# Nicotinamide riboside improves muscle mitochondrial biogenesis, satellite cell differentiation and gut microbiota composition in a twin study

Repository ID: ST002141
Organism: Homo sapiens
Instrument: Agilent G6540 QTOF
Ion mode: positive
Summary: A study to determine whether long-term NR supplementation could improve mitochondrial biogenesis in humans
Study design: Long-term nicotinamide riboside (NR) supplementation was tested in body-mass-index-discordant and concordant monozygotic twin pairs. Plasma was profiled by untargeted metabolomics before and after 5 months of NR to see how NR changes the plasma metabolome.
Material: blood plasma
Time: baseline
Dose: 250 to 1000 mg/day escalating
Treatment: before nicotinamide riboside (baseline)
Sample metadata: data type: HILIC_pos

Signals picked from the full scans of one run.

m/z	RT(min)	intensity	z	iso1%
1194.820	0.42	1.0e5	1	78
604.385	0.42	1.5e4	1	38
1221.828	0.42	8.3e3	1	89
515.414	0.43	1.1e6	1	33
532.441	0.43	1.1e6	1	33
663.455	0.43	9.2e5	1	43
537.395	0.43	5.1e4	1	34
604.461	0.43	4.4e4	1	39
553.369	0.43	2.2e4	1	35
329.215	0.43	2.0e4	1	19
621.311	0.43	1.4e4	-	-
707.492	0.43	1.4e4	-	-
647.459	0.43	1.3e4	1	51
708.502	0.43	1.2e4	1	29
499.435	0.43	9.0e3	1	36
750.407	0.43	8.9e3	-	-
607.391	0.43	8.6e3	-	-
546.453	0.43	5.6e3	-	-
721.508	0.43	4.8e3	-	-
872.769	0.43	3.8e3	1	58
801.553	0.43	3.8e3	-	-
587.438	0.43	3.5e3	-	-
870.754	0.43	2.3e3	-	-
922.783	0.43	2.2e3	-	-
431.179	0.44	4.6e4	1	28
430.379	0.44	3.1e4	1	34
429.373	0.44	2.8e4	-	-
531.409	0.44	2.5e4	-	-
369.352	0.44	2.3e4	1	32
637.306	0.44	2.0e4	1	32
654.332	0.44	1.8e4	1	36
473.318	0.44	9.7e3	-	-
566.411	0.44	8.3e3	-	-
565.404	0.44	6.6e3	-	-
567.418	0.44	5.6e3	-	-
549.410	0.44	4.0e3	-	-
550.414	0.44	4.0e3	-	-
874.784	0.44	2.5e3	-	-
367.335	0.44	2.3e3	-	-
338.343	0.45	3.4e5	1	22
301.217	0.45	2.6e4	1	21
226.181	0.45	2.3e4	-	-
228.196	0.45	2.2e4	1	14
551.425	0.45	2.1e4	1	48
714.369	0.45	1.3e4	-	-
244.192	0.45	1.1e4	-	-
742.400	0.45	1.1e4	1	44
269.227	0.45	7.3e3	-	-
728.385	0.45	5.6e3	-	-
694.331	0.45	5.0e3	-	-
445.368	0.45	5.0e3	-	-
208.170	0.45	4.0e3	-	-
530.310	0.45	3.4e3	-	-
319.226	0.45	3.3e3	-	-
303.231	0.45	3.0e3	-	-
399.252	0.45	2.7e3	-	-
568.297	0.46	2.1e6	1	26
585.272	0.46	5.3e5	1	36
640.318	0.46	1.2e5	1	29
584.263	0.46	6.9e4	-	-
816.423	0.46	6.0e4	1	39
392.192	0.46	5.8e4	1	19
577.482	0.46	5.7e4	1	39
177.055	0.46	5.4e4	1	9
223.097	0.46	4.9e4	1	14
622.308	0.46	3.7e4	1	36
575.467	0.46	3.6e4	1	37
299.139	0.46	3.3e4	1	20
281.248	0.46	3.2e4	1	19
595.493	0.46	2.6e4	1	44
279.232	0.46	2.0e4	1	19
312.159	0.46	2.0e4	1	23
299.258	0.46	1.7e4	-	-
149.023	0.46	1.7e4	-	-
579.497	0.46	1.6e4	1	35
593.478	0.46	1.4e4	1	39
336.326	0.46	1.2e4	1	22
436.219	0.46	1.2e4	-	-
573.452	0.46	1.1e4	1	34
557.456	0.46	8.6e3	-	-
591.462	0.46	8.3e3	1	39
386.218	0.46	7.2e3	-	-
617.475	0.46	7.1e3	-	-
641.546	0.46	5.5e3	1	45
581.239	0.46	5.4e3	1	59
551.270	0.46	5.4e3	-	-
475.297	0.46	5.1e3	1	37
277.216	0.46	4.7e3	-	-
888.444	0.46	4.6e3	-	-
352.322	0.46	4.6e3	-	-
712.340	0.46	4.1e3	-	-
635.467	0.46	3.9e3	-	-
284.128	0.46	3.5e3	-	-
633.450	0.46	3.5e3	1	60
342.194	0.46	3.1e3	-	-
405.372	0.46	3.1e3	-	-
549.449	0.46	3.0e3	-	-
334.309	0.46	2.8e3	-	-
397.236	0.46	2.7e3	-	-
523.434	0.46	2.7e3	-	-
286.144	0.47	2.1e5	1	18
320.171	0.47	8.6e4	1	16
309.112	0.47	3.9e4	1	20
285.079	0.47	1.9e4	-	-
521.419	0.47	1.0e4	1	33
424.363	0.47	9.5e3	1	31
295.227	0.47	9.4e3	-	-
468.389	0.47	8.5e3	1	47
287.077	0.47	6.8e3	-	-
297.242	0.47	6.6e3	1	25
163.076	0.47	6.5e3	-	-
380.337	0.47	5.8e3	1	33
556.296	0.47	5.4e3	-	-
639.529	0.47	5.2e3	-	-
496.275	0.47	4.7e3	-	-
417.230	0.47	4.5e3	-	-
99.044	0.47	4.5e3	-	-
519.406	0.47	4.0e3	-	-
198.185	0.47	3.8e3	-	-
303.144	0.47	3.8e3	-	-
201.055	0.47	3.5e3	-	-
403.139	0.47	3.4e3	-	-
341.211	0.47	3.4e3	-	-
313.237	0.47	2.7e3	-	-
637.510	0.47	2.6e3	-	-
493.388	0.47	2.3e3	-	-
491.371	0.47	2.2e3	-	-
415.212	0.48	2.2e4	1	27
400.077	0.48	1.7e4	-	-
183.078	0.48	1.5e4	-	-
432.238	0.48	1.3e4	-	-
239.128	0.48	9.4e3	-	-
315.133	0.48	8.2e3	-	-
512.415	0.48	6.0e3	1	34
315.195	0.48	4.9e3	-	-
698.360	0.48	4.8e3	-	-
317.211	0.48	4.6e3	1	21
556.442	0.48	4.1e3	-	-
522.597	0.48	3.0e3	-	-
302.139	0.48	2.9e3	-	-
600.467	0.48	2.6e3	1	46
331.129	0.48	2.4e3	-	-
333.206	0.48	2.3e3	-	-
387.193	0.49	9.0e4	1	20
207.159	0.49	3.1e4	-	-
431.231	0.49	1.8e4	-	-
200.165	0.49	1.5e4	-	-
431.316	0.49	1.4e4	1	25
471.347	0.49	9.6e3	1	25
109.101	0.49	8.1e3	-	-
224.185	0.49	5.5e3	-	-
362.117	0.49	4.7e3	-	-
127.112	0.49	4.3e3	-	-
131.106	0.49	4.0e3	-	-
760.430	0.49	3.6e3	-	-
271.063	0.50	2.8e4	-	-
311.128	0.50	2.4e4	-	-
182.058	0.50	1.4e4	-	-
165.031	0.50	1.0e4	-	-
338.181	0.50	9.4e3	-	-
430.244	0.50	6.4e3	-	-
325.107	0.50	4.4e3	-	-
406.207	0.50	4.0e3	-	-
217.121	0.50	3.2e3	-	-
512.270	0.50	2.7e3	1	31
293.116	0.50	2.3e3	-	-
514.286	0.51	6.6e4	1	25
384.083	0.51	4.1e4	1	18
249.134	0.51	2.8e4	1	12
655.316	0.51	1.2e4	1	33
583.254	0.51	7.6e3	-	-
762.412	0.51	5.3e3	-	-
470.259	0.51	3.0e3	-	-
536.271	0.51	2.7e3	-	-
322.185	0.51	2.2e3	-	-
266.160	0.52	2.9e4	-	-
547.219	0.52	7.8e3	1	33
136.112	0.52	7.3e3	-	-
250.065	0.53	5.4e4	1	15
284.331	0.53	8.8e3	-	-
301.118	0.53	3.6e3	-	-
452.214	0.53	3.0e3	-	-
111.117	0.53	2.6e3	-	-
211.144	0.54	5.6e3	-	-
396.224	0.54	4.1e3	-	-
203.106	0.54	3.1e3	-	-
346.124	0.54	2.9e3	-	-
468.438	0.54	2.6e3	-	-
195.088	0.55	1.6e5	1	8
218.129	0.55	8.5e4	1	11
363.216	0.55	1.2e4	-	-
289.118	0.55	5.1e3	-	-
198.053	0.56	5.2e4	1	6
181.026	0.56	3.0e4	-	-
225.064	0.56	1.1e4	-	-
197.129	0.56	6.6e3	-	-
204.114	0.56	6.2e3	-	-
370.206	0.56	4.7e3	-	-
152.071	0.56	4.6e3	-	-
255.113	0.57	6.2e4	1	17
237.103	0.57	5.5e4	1	17
299.150	0.57	9.4e3	-	-
194.097	0.57	7.4e3	-	-
593.333	0.57	5.6e3	-	-
595.347	0.57	5.4e3	1	38
202.086	0.57	2.4e3	-	-
292.075	0.58	3.5e4	1	15
436.234	0.58	3.4e4	1	27
480.272	0.58	8.1e3	1	35
597.364	0.58	4.9e3	1	46
442.161	0.58	3.8e3	-	-
478.197	0.58	2.8e3	-	-
114.091	0.59	2.6e6	1	6
227.176	0.59	2.8e5	-	-
79.054	0.59	5.3e3	-	-
96.081	0.59	5.0e3	-	-
69.070	0.59	4.0e3	-	-
776.537	0.59	3.7e3	1	51
583.255	0.60	2.6e4	-	-
220.147	0.60	7.6e3	-	-
210.222	0.60	5.6e3	-	-
615.246	0.60	3.7e3	-	-
333.145	0.61	9.2e3	-	-
349.140	0.61	6.1e3	1	19
158.118	0.61	5.1e3	-	-
284.170	0.62	9.1e3	-	-
267.145	0.62	7.4e3	-	-
325.171	0.62	6.6e3	1	22
631.239	0.62	2.4e3	-	-
700.570	0.62	2.3e3	-	-
177.102	0.63	1.2e5	1	12
460.275	0.63	1.2e4	-	-
144.982	0.63	9.5e3	-	-
665.245	0.64	2.3e4	1	37
584.261	0.64	1.3e4	-	-
166.159	0.64	1.1e4	-	-
144.175	0.64	9.5e3	-	-
144.102	0.64	8.0e3	-	-
184.206	0.64	4.7e3	-	-
146.980	0.64	4.6e3	-	-
156.102	0.64	2.3e3	-	-
100.075	0.65	3.9e4	-	-
235.181	0.65	1.0e4	-	-
874.668	0.65	5.8e3	1	50
878.697	0.65	5.6e3	-	-
876.683	0.65	5.5e3	1	63
872.650	0.65	4.5e3	1	47
586.272	0.65	3.8e3	1	29
169.097	0.65	2.7e3	-	-
213.160	0.65	2.4e3	-	-
818.607	0.66	1.5e5	1	48
790.576	0.66	1.0e5	1	49
816.590	0.66	3.2e4	1	52
854.570	0.66	3.1e4	1	53
856.583	0.66	2.0e4	1	42
228.232	0.66	1.4e4	1	12
232.109	0.66	1.4e4	-	-
848.649	0.66	1.3e4	-	-
850.667	0.66	1.1e4	1	52
858.598	0.66	1.0e4	1	45
862.631	0.66	7.2e3	1	55
844.620	0.66	6.4e3	1	61
825.649	0.66	5.1e3	1	38
842.607	0.66	2.5e3	1	45
882.599	0.66	2.4e3	-	-
834.603	0.67	7.0e5	1	53
794.607	0.67	4.7e5	1	48
766.576	0.67	3.5e5	1	45
832.587	0.67	2.7e5	1	49
792.591	0.67	2.7e5	1	44
830.570	0.67	6.9e4	1	49
130.159	0.67	6.9e4	-	-
246.124	0.67	2.6e4	-	-
765.563	0.67	1.7e4	-	-
860.616	0.67	9.6e3	1	50
828.553	0.67	7.6e3	1	50
806.571	0.68	2.6e6	1	50
808.585	0.68	1.5e6	1	42
810.602	0.68	1.2e6	1	45
768.590	0.68	2.5e5	1	41
1588.136	0.68	1.1e5	1	101
804.555	0.68	6.6e4	1	51
181.072	0.68	1.7e4	1	7
1574.152	0.68	1.7e4	1	85
1550.151	0.68	1.5e4	1	71
1549.142	0.68	8.8e3	-	-
782.571	0.69	2.7e6	1	47
784.585	0.69	1.8e6	1	43
786.601	0.69	1.3e6	1	43
780.556	0.69	7.2e5	1	48
1564.134	0.69	1.3e5	1	90
742.575	0.69	5.4e4	1	45
184.074	0.69	2.8e4	1	7
426.358	0.69	2.2e4	1	32
778.540	0.69	2.1e4	1	48
1526.140	0.69	8.4e3	1	68
1524.133	0.69	5.1e3	1	81
428.371	0.69	4.4e3	-	-
740.560	0.69	3.2e3	1	47
716.558	0.69	3.1e3	1	39
758.571	0.70	5.9e6	1	45
760.584	0.70	2.1e6	1	36
756.555	0.70	3.6e5	1	44
1516.136	0.70	2.8e5	1	92
1540.134	0.70	1.4e5	1	87
1538.117	0.70	4.0e4	1	85
1514.117	0.70	3.8e4	1	83
400.342	0.70	1.8e4	1	22
1502.131	0.70	7.3e3	1	70
1512.103	0.70	6.7e3	1	95
125.000	0.70	5.7e3	-	-
1500.127	0.70	2.9e3	1	91
719.574	0.70	2.8e3	-	-
272.259	0.70	2.2e3	-	-
732.555	0.71	2.9e5	1	41
730.539	0.71	1.1e5	1	41
706.538	0.71	3.8e4	1	41
185.129	0.71	3.4e4	1	11
1490.116	0.71	2.8e4	1	77
195.123	0.71	2.4e4	1	8
704.523	0.71	2.0e4	1	38
818.593	0.71	1.4e4	-	-
1488.100	0.71	1.1e4	1	91
398.326	0.71	9.4e3	1	25
826.593	0.71	5.2e3	1	46
1556.141	0.71	4.5e3	-	-
212.149	0.71	3.7e3	-	-
123.055	0.71	3.5e3	-	-
396.311	0.71	3.5e3	-	-
828.609	0.71	2.7e3	1	54
388.254	0.71	2.6e3	-	-
476.306	0.71	2.4e3	-	-
432.280	0.71	2.4e3	-	-
370.296	0.72	7.9e4	1	23
790.561	0.72	4.6e4	1	44
800.580	0.72	3.5e4	1	42
802.595	0.72	2.6e4	1	41
372.310	0.72	1.9e4	-	-
316.212	0.72	1.5e4	1	18
358.296	0.72	1.3e4	1	22
822.565	0.72	1.1e4	1	54
816.574	0.72	7.8e3	1	58
824.577	0.72	6.9e3	1	52
1534.131	0.72	6.5e3	1	62
392.280	0.72	6.2e3	-	-
151.096	0.72	5.6e3	-	-
1558.144	0.72	4.8e3	-	-
1560.147	0.72	3.9e3	-	-
394.296	0.72	3.9e3	-	-
679.511	0.72	3.9e3	-	-
168.124	0.72	2.7e3	-	-
1509.108	0.72	2.6e3	1	111
774.566	0.73	1.3e5	1	43
585.271	0.73	1.3e5	1	33
368.280	0.73	2.9e4	1	22
1342.832	0.73	2.0e4	1	85
750.542	0.73	1.7e4	1	49
114.091	0.73	1.1e4	1	8
724.526	0.73	1.0e4	1	49
1366.831	0.73	6.5e3	1	83
749.532	0.73	6.1e3	-	-
570.308	0.73	4.9e3	-	-
583.254	0.73	4.7e3	1	53
389.162	0.73	4.3e3	-	-
581.239	0.73	3.4e3	-	-
858.585	0.73	3.3e3	1	58
378.781	0.73	3.2e3	-	-
846.544	0.73	2.5e3	-	-
184.170	0.74	2.3e4	1	13
356.280	0.74	1.1e4	1	22
812.544	0.74	8.3e3	1	62
726.540	0.74	4.7e3	1	43
174.149	0.74	4.0e3	-	-
722.511	0.74	3.5e3	1	54
854.554	0.74	3.4e3	1	45
300.201	0.74	3.2e3	-	-
856.570	0.74	3.2e3	1	45
172.133	0.74	2.5e3	-	-
1550.124	0.74	2.2e3	-	-
344.280	0.75	5.2e4	1	22
764.523	0.75	1.6e4	1	47
830.558	0.75	8.3e3	-	-
366.264	0.75	7.7e3	1	21
599.390	0.75	5.5e3	1	36
330.264	0.75	4.6e3	1	19
842.590	0.75	4.3e3	1	45
136.112	0.75	4.0e3	-	-
142.159	0.75	3.7e3	-	-
342.264	0.76	6.5e4	1	21
814.558	0.76	1.2e4	1	49
838.559	0.76	9.3e3	1	50
740.522	0.76	6.7e3	1	41
840.573	0.76	6.5e3	1	49
820.548	0.76	4.6e3	-	-
123.117	0.76	2.7e3	-	-
700.526	0.76	2.5e3	1	35
796.549	0.77	1.1e4	1	49
193.098	0.77	1.1e4	-	-
138.128	0.77	5.9e3	-	-
748.541	0.77	3.5e3	-	-
